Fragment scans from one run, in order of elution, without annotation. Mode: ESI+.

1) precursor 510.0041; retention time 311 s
M/Z|Int.
103.078|57
131.108|54
133.085|63
147.104|38
177.119|47
275.174|39
284.839|38
297.836|38
498.488|40
507.501|100

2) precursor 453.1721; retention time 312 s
M/Z|Int.
89.060|17
101.059|7
103.074|9
133.085|12
167.998|8
182.095|7
288.160|7
331.049|7
388.454|6
453.168|100

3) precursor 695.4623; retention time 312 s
M/Z|Int.
103.074|19
147.104|26
177.113|12
191.133|11
344.201|8
692.479|7
692.766|8
693.410|9
693.957|19
695.452|100

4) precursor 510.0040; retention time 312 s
M/Z|Int.
103.075|100
117.090|24
133.086|65
147.101|41
177.113|61
191.127|42
293.196|25
488.823|29
498.492|54
507.509|36

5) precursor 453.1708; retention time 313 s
M/Z|Int.
87.043|24
103.073|41
133.087|69
147.099|33
161.118|22
177.112|19
195.112|29
263.188|25
411.908|20
453.165|100

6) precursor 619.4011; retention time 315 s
M/Z|Int.
89.061|18
103.076|100
117.092|48
118.096|12
129.089|12
133.087|13
147.101|41
161.118|62
175.136|12
191.130|20

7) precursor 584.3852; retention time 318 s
M/Z|Int.
103.077|100
117.092|95
133.087|16
147.102|21
161.117|38
191.131|14
205.142|14
238.150|16
249.166|22
584.383|52

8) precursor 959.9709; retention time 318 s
M/Z|Int.
80.947|14
103.074|12
265.012|13
332.302|12
413.976|14
548.688|16
601.328|12
796.411|15
913.069|15
959.970|100

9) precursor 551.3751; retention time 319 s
M/Z|Int.
89.058|77
101.062|33
103.077|100
104.081|36
117.091|66
131.109|58
147.101|91
148.107|34
175.132|52
177.114|99

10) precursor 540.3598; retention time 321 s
M/Z|Int.
103.076|100
117.092|78
131.106|59
132.109|33
133.084|67
147.102|24
161.128|25
177.111|52
223.143|33
498.497|26

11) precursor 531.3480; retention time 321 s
M/Z|Int.
89.059|55
103.078|100
117.094|95
131.108|60
133.087|57
143.107|58
147.103|62
161.116|59
177.114|56
205.145|54

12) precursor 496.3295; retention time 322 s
M/Z|Int.
103.076|100
117.092|99
133.085|97
134.087|51
136.924|49
147.089|44
211.132|53
398.861|52
412.892|49
428.835|44

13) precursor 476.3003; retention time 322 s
M/Z|Int.
103.074|8
133.087|9
145.105|5
147.101|10
213.113|6
277.197|5
299.106|5
473.292|9
473.806|6
476.296|100

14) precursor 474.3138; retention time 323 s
M/Z|Int.
103.075|100
117.091|49
133.084|76
147.101|49
165.099|33
194.123|45
205.142|38
235.155|31
417.238|38
419.666|28

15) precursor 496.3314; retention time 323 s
M/Z|Int.
87.081|30
103.075|94
117.091|100
131.107|31
133.084|50
147.106|55
161.122|50
267.179|34
346.408|30
421.238|38

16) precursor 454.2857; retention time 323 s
M/Z|Int.
103.074|39
117.091|21
130.097|17
131.108|28
133.092|16
224.149|16
252.169|13
405.872|19
413.830|16
454.287|100

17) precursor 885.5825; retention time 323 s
M/Z|Int.
627.701|4
649.289|3
662.226|3
725.364|3
818.908|3
820.150|4
828.181|3
881.618|4
883.613|4
885.575|100

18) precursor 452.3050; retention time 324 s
M/Z|Int.
103.077|100
112.115|30
117.088|33
131.073|29
131.108|49
133.091|39
148.106|35
331.690|32
370.180|37
442.465|29

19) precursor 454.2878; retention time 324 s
M/Z|Int.
89.065|41
96.089|42
97.106|36
103.077|100
117.092|73
161.125|35
309.260|41
369.373|36
438.815|53
451.764|37

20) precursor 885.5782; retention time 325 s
M/Z|Int.
178.998|4
331.124|6
530.834|4
603.929|4
638.762|4
645.923|4
652.984|5
728.368|7
746.798|4
885.579|100

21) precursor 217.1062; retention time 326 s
M/Z|Int.
160.995|9
187.063|2
201.965|17
209.071|15
217.106|100

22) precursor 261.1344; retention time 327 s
M/Z|Int.
168.076|7
195.104|10
196.923|6
212.915|8
221.128|9
230.923|11
249.057|9
261.131|100

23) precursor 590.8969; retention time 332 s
M/Z|Int.
103.076|100
117.090|28
131.107|31
133.089|43
147.102|42
161.119|32
165.100|19
177.115|21
205.144|21
590.889|50

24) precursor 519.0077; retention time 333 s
M/Z|Int.
89.059|48
103.080|22
117.092|51
133.090|30
147.103|30
161.117|32
177.116|44
357.211|24
399.868|25
507.500|100

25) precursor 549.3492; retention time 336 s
M/Z|Int.
103.076|22
131.105|14
177.113|18
377.856|12
499.540|12
525.656|14
546.336|17
546.859|14
547.345|40
549.343|100

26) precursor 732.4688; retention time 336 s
M/Z|Int.
101.054|6
103.074|11
133.092|6
177.113|7
203.062|6
263.188|6
447.860|7
729.990|8
730.478|13
732.463|100

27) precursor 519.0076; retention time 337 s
M/Z|Int.
85.070|20
95.011|20
117.092|29
184.072|40
202.107|21
335.985|20
463.749|22
480.482|21
498.495|57
507.508|100

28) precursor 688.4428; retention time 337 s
M/Z|Int.
103.076|55
117.091|47
133.087|25
147.102|31
161.123|24
191.130|32
205.144|31
685.422|69
685.949|44
686.450|100

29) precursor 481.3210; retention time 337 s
M/Z|Int.
103.076|100
117.092|72
117.123|50
147.103|39
161.120|57
177.114|30
246.148|32
253.156|32
282.179|33
479.279|66

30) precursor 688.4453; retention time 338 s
M/Z|Int.
133.086|71
147.105|62
321.199|24
505.306|26
545.770|23
618.780|29
685.416|53
685.948|35
685.978|43
686.456|100

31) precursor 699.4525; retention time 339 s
M/Z|Int.
103.078|59
117.093|81
131.107|51
147.100|100
161.119|61
177.110|50
199.171|55
253.160|58
512.753|69
600.060|44

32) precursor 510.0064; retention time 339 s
M/Z|Int.
161.106|21
257.919|21
335.127|21
351.856|20
395.482|18
396.336|25
464.522|19
465.290|18
498.499|21
507.495|100

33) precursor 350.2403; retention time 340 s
M/Z|Int.
140.038|100
206.885|12
275.860|17
283.063|11
311.887|15
313.875|15
320.139|17
331.227|11
339.897|15
350.238|43

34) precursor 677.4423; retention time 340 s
M/Z|Int.
103.075|100
117.095|26
133.090|39
147.107|22
161.115|24
177.113|27
191.127|22
311.211|25
470.269|29
675.376|24

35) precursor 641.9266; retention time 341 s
M/Z|Int.
103.077|27
117.089|78
161.116|59
191.132|34
205.136|22
253.152|22
590.253|23
606.446|22
622.298|25
641.917|100

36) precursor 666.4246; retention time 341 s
M/Z|Int.
117.095|5
161.119|14
191.128|6
392.158|5
465.254|6
562.918|5
576.429|6
621.098|5
663.932|12
666.417|100

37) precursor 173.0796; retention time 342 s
M/Z|Int.
123.116|15
148.045|2
149.944|3
163.958|22
167.952|12
173.077|100

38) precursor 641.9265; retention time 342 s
M/Z|Int.
103.076|100
117.092|70
150.138|37
161.120|46
191.131|47
216.140|37
404.817|33
594.783|41
639.348|40
641.925|80

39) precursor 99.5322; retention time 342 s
M/Z|Int.
79.016|16
88.024|100
91.116|4
97.029|31

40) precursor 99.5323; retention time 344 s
M/Z|Int.
88.003|32
88.023|100
97.026|38

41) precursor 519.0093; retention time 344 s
M/Z|Int.
91.053|27
133.090|29
147.103|62
272.876|23
355.338|30
498.489|100
507.503|80
508.000|26
511.014|43
517.307|31

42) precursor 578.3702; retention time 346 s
M/Z|Int.
104.087|9
117.093|8
172.109|7
175.130|12
205.150|8
216.125|11
314.844|9
575.859|17
576.380|8
578.365|100

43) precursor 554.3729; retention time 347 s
M/Z|Int.
103.076|100
117.093|57
129.099|55
131.108|65
146.088|54
161.121|59
175.133|65
247.152|55
337.896|67
554.368|92

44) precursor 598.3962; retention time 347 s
M/Z|Int.
212.018|94
225.183|96
265.155|100
287.032|98
310.228|81
470.927|88
526.795|97
562.762|86
595.343|90
596.376|89

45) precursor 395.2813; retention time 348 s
M/Z|Int.
203.090|16
223.936|16
251.128|21
252.945|15
275.151|17
349.883|18
365.944|14
393.218|36
393.259|31
395.276|100

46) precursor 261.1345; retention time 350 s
M/Z|Int.
206.145|1
221.111|4
221.142|2
224.079|6
228.160|19
235.994|7
237.167|6
242.218|4
261.132|100

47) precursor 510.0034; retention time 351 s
M/Z|Int.
147.109|63
247.930|47
299.895|39
424.180|47
472.944|40
494.793|50
498.492|100
507.492|87
507.850|41
508.002|41

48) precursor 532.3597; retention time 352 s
M/Z|Int.
103.076|60
117.094|100
147.105|78
189.146|76
207.156|45
236.162|57
392.231|53
505.963|48
529.999|45
532.363|52

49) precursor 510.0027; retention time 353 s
M/Z|Int.
117.090|43
146.101|30
225.094|28
306.159|31
401.296|30
406.848|29
461.048|24
498.493|100
507.507|70
507.999|34

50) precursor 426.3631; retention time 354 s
M/Z|Int.
189.155|10
307.259|55
308.266|34
311.146|10
319.380|11
365.049|10
369.875|11
388.969|10
419.824|10
426.361|100

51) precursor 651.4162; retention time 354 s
M/Z|Int.
161.117|9
309.279|7
333.191|6
396.847|5
411.064|5
429.334|6
439.885|6
608.748|6
649.414|27
651.409|100

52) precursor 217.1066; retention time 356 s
M/Z|Int.
157.081|4
180.056|8
191.940|14
199.167|10
217.106|100

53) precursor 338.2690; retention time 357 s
M/Z|Int.
119.091|8
153.053|7
189.044|12
197.130|6
233.892|8
245.873|7
247.084|7
247.124|6
329.887|13
338.264|100

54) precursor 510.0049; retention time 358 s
M/Z|Int.
147.100|47
163.085|33
178.127|37
234.150|33
435.846|42
469.325|32
481.055|34
498.496|60
507.500|100
508.454|94

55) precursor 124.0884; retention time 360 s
M/Z|Int.
107.062|13
124.086|100

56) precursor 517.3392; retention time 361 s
M/Z|Int.
103.062|10
189.094|11
215.060|11
307.873|9
310.283|14
389.201|9
425.773|9
480.207|11
489.948|10
517.333|100

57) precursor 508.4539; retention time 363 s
M/Z|Int.
279.240|12
295.311|47
296.312|13
332.402|12
351.130|19
370.875|14
391.824|13
395.484|16
498.494|16
508.452|100

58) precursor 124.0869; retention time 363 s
M/Z|Int.
109.974|27
121.985|31
124.089|100

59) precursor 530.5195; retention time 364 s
M/Z|Int.
127.113|59
210.118|46
219.155|48
227.199|100
245.231|44
266.850|46
426.817|52
467.832|97
507.499|61
519.508|66

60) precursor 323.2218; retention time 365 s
M/Z|Int.
251.073|9
263.198|8
277.098|13
277.159|11
282.141|12
282.905|14
303.223|8
306.873|2
306.969|9
323.222|100

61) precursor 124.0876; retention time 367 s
M/Z|Int.
123.118|26
124.040|22
124.089|100

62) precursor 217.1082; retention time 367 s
M/Z|Int.
163.098|8
174.965|5
191.173|8
199.021|5
204.859|4
217.105|100

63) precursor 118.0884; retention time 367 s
M/Z|Int.
101.030|15
118.089|100

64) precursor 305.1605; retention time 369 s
M/Z|Int.
113.124|9
206.089|7
211.063|6
221.868|13
274.887|13
281.137|1
300.904|12
301.258|7
305.160|100

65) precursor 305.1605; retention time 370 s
M/Z|Int.
97.970|5
153.010|9
160.208|4
177.056|7
196.147|2
239.114|11
245.104|7
267.123|5
302.775|6
305.156|100

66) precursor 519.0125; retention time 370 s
M/Z|Int.
249.116|38
324.213|30
498.489|100
498.606|30
507.503|95
512.998|30
515.655|35
516.356|33
516.410|75
516.524|40

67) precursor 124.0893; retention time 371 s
M/Z|Int.
123.018|19
123.079|16
124.037|39
124.090|100

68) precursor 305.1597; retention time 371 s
M/Z|Int.
91.056|9
151.078|7
255.161|7
276.154|8
277.097|8
284.088|10
287.031|9
293.170|8
296.182|7
305.160|100

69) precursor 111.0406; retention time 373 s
M/Z|Int.
78.881|86
91.026|30
97.030|80
100.031|100

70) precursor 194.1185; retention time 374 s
M/Z|Int.
89.058|27
95.076|17
138.063|16
150.016|26
167.146|12
171.951|28
172.971|25
174.971|31
176.977|25
194.121|100

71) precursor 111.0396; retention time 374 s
M/Z|Int.
79.017|91
87.004|100

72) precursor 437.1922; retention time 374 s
M/Z|Int.
303.891|15
366.152|24
366.179|14
369.863|13
383.154|24
398.977|16
401.165|16
419.176|100
420.184|21
437.186|78

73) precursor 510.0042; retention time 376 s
M/Z|Int.
257.140|24
313.922|21
352.901|25
434.461|30
480.952|28
489.310|22
498.503|38
507.508|100
508.377|21
508.447|29

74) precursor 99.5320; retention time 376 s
M/Z|Int.
82.518|8
88.025|37
96.013|21
99.531|100

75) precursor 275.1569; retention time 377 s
M/Z|Int.
143.109|24
177.164|16
223.937|18
249.112|27
257.137|19
270.875|21
273.185|32
275.155|100

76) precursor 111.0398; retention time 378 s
M/Z|Int.
79.020|87
88.023|100
92.946|63
99.008|9

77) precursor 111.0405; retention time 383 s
M/Z|Int.
87.004|95
97.010|100
97.041|25
97.053|39
97.107|33

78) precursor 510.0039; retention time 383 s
M/Z|Int.
133.089|29
237.109|30
275.895|33
408.816|39
425.223|29
498.491|33
498.986|34
507.493|100
507.999|59
508.374|30

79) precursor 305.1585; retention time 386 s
M/Z|Int.
95.087|35
158.050|9
179.105|15
211.212|33
212.210|20
225.080|13
248.230|12
276.988|13
285.242|28
305.155|100

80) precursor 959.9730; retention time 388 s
M/Z|Int.
191.104|30
201.112|30
451.986|30
684.407|47
787.040|36
901.015|37
939.113|37
946.596|33
947.173|32
959.978|100

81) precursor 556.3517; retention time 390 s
M/Z|Int.
221.140|74
241.221|52
276.152|65
283.175|100
436.291|56
439.848|78
495.486|70
510.989|57
519.297|74
542.912|61

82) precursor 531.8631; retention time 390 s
M/Z|Int.
166.098|40
169.196|39
239.953|44
257.238|48
262.913|59
377.216|54
498.509|42
507.270|39
507.504|100
529.367|50

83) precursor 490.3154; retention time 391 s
M/Z|Int.
107.073|9
133.086|19
210.116|9
338.739|9
348.873|9
479.819|11
486.276|10
487.295|10
487.808|14
490.312|100

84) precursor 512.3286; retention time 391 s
M/Z|Int.
99.101|27
296.146|28
299.072|25
331.887|24
339.390|31
425.337|24
498.768|23
504.290|23
507.501|24
512.328|100

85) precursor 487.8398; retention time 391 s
M/Z|Int.
133.085|78
187.043|86
266.954|77
303.090|75
351.208|77
373.712|96
393.968|100
421.219|92
442.341|83
461.907|98

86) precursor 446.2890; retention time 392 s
M/Z|Int.
143.095|7
177.114|9
251.859|7
257.270|9
271.928|8
303.180|7
395.203|7
443.780|9
444.324|8
446.283|100

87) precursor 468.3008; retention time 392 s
M/Z|Int.
254.874|22
297.039|21
402.954|20
450.977|22
457.813|17
458.315|22
458.438|35
462.921|19
465.759|30
468.301|100

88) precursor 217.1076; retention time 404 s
M/Z|Int.
80.948|8
139.009|14
177.099|11
185.034|9
189.105|14
217.105|100

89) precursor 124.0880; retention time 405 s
M/Z|Int.
124.042|9
124.087|100

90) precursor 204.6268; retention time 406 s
M/Z|Int.
93.066|32
98.975|38
131.004|32
135.117|56
149.014|28
167.025|100
169.164|49
185.037|33
193.117|82
202.125|84

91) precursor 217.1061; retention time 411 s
M/Z|Int.
132.005|20
167.009|14
174.971|12
199.064|13
215.126|24
217.108|100

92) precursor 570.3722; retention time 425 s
M/Z|Int.
133.086|60
175.130|19
177.108|43
257.244|30
283.179|30
309.283|40
311.295|72
525.294|21
557.656|26
570.372|100

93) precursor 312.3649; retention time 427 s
M/Z|Int.
125.101|2
135.115|2
165.162|3
257.245|2
275.265|2
292.897|2
293.289|2
294.283|2
297.275|2
312.363|100

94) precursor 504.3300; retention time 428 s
M/Z|Int.
144.082|13
166.097|14
220.938|11
391.264|10
395.225|16
501.326|17
501.383|61
501.809|13
502.387|21
504.327|100

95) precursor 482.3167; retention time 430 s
M/Z|Int.
133.089|55
169.190|28
188.107|36
249.160|25
353.271|33
371.172|26
418.838|30
419.238|34
480.312|39
482.314|100

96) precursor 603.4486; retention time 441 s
M/Z|Int.
230.126|1
232.051|1
253.177|2
271.260|1
283.259|3
284.251|2
312.304|2
600.432|2
601.348|2
603.445|100

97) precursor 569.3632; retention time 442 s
M/Z|Int.
285.277|11
379.288|12
419.732|17
527.988|14
538.512|15
558.356|12
565.703|13
567.240|13
567.384|53
569.360|100

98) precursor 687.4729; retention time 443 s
M/Z|Int.
103.078|4
263.806|3
291.008|3
309.284|12
311.291|3
451.809|4
669.905|3
685.444|3
685.917|3
687.465|100

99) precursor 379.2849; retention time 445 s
M/Z|Int.
378.289|15
379.160|6
379.283|100

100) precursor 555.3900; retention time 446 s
M/Z|Int.
101.074|3
249.168|2
311.291|2
409.282|2
448.975|2
537.425|3
538.442|3
539.462|2
552.434|3
555.388|100

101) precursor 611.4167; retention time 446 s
M/Z|Int.
133.086|6
139.054|4
140.071|4
161.105|4
171.061|4
177.110|4
309.276|15
310.284|4
311.301|4
611.414|100

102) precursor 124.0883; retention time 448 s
M/Z|Int.
123.074|14
123.091|11
124.036|6
124.086|100

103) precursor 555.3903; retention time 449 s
M/Z|Int.
193.195|2
209.146|3
278.264|2
309.283|2
451.756|3
495.397|2
509.604|3
547.991|3
553.292|3
555.386|100

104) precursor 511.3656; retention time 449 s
M/Z|Int.
89.061|13
95.085|5
143.106|5
177.116|5
211.094|5
273.086|6
284.848|5
432.472|5
509.347|6
511.361|100

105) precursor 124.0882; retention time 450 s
M/Z|Int.
102.020|11
124.089|100

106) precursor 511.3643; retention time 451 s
M/Z|Int.
101.080|3
150.132|8
151.094|4
212.097|4
271.268|4
456.833|4
498.996|4
499.483|4
509.350|4
511.363|100

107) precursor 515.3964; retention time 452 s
M/Z|Int.
135.113|3
309.211|3
309.290|3
336.918|3
356.843|3
377.206|4
426.828|3
449.239|3
513.336|9
515.393|100

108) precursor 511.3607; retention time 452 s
M/Z|Int.
97.100|15
212.100|16
249.170|15
266.849|14
355.266|14
399.223|13
402.398|18
463.257|17
507.498|16
511.360|100

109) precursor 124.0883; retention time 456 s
M/Z|Int.
97.096|11
124.092|100

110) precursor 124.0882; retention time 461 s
M/Z|Int.
123.093|8
124.037|12
124.088|100
124.120|11

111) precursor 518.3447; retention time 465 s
M/Z|Int.
177.119|18
245.138|44
283.175|17
309.277|100
333.185|20
381.303|16
485.846|22
503.396|45
516.324|21
518.343|63

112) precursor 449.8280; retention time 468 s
M/Z|Int.
133.085|78
184.974|92
222.055|75
284.106|100
311.295|86
313.304|69
384.736|72
402.863|68
404.136|70
437.232|75

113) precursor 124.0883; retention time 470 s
M/Z|Int.
108.063|4
124.088|100

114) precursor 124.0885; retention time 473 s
M/Z|Int.
123.110|13
124.038|22
124.088|100
124.176|2

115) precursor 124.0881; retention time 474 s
M/Z|Int.
123.055|4
123.089|13
123.970|5
124.042|4
124.087|100
124.156|5

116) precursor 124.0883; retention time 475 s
M/Z|Int.
123.092|14
124.035|11
124.087|100
124.146|1

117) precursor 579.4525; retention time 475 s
M/Z|Int.
85.105|13
145.087|16
177.109|11
222.904|12
284.811|12
311.297|100
352.820|11
430.192|11
521.339|12
577.460|13

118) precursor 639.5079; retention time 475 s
M/Z|Int.
133.088|58
177.110|46
227.227|61
233.178|48
295.192|44
311.297|100
402.769|42
472.260|41
496.376|64
637.935|46

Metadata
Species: Homo sapiens
Instrument: maXis
Study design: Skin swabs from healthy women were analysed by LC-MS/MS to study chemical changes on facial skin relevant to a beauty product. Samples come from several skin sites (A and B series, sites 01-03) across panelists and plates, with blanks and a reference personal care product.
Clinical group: healthy
Material: facial skin swab
Method: C18 reverse phase, ESI positive, maXis
Extract: ethanol-water 1:1
Project: Shiseido skin samples
Keywords: skin, beauty products
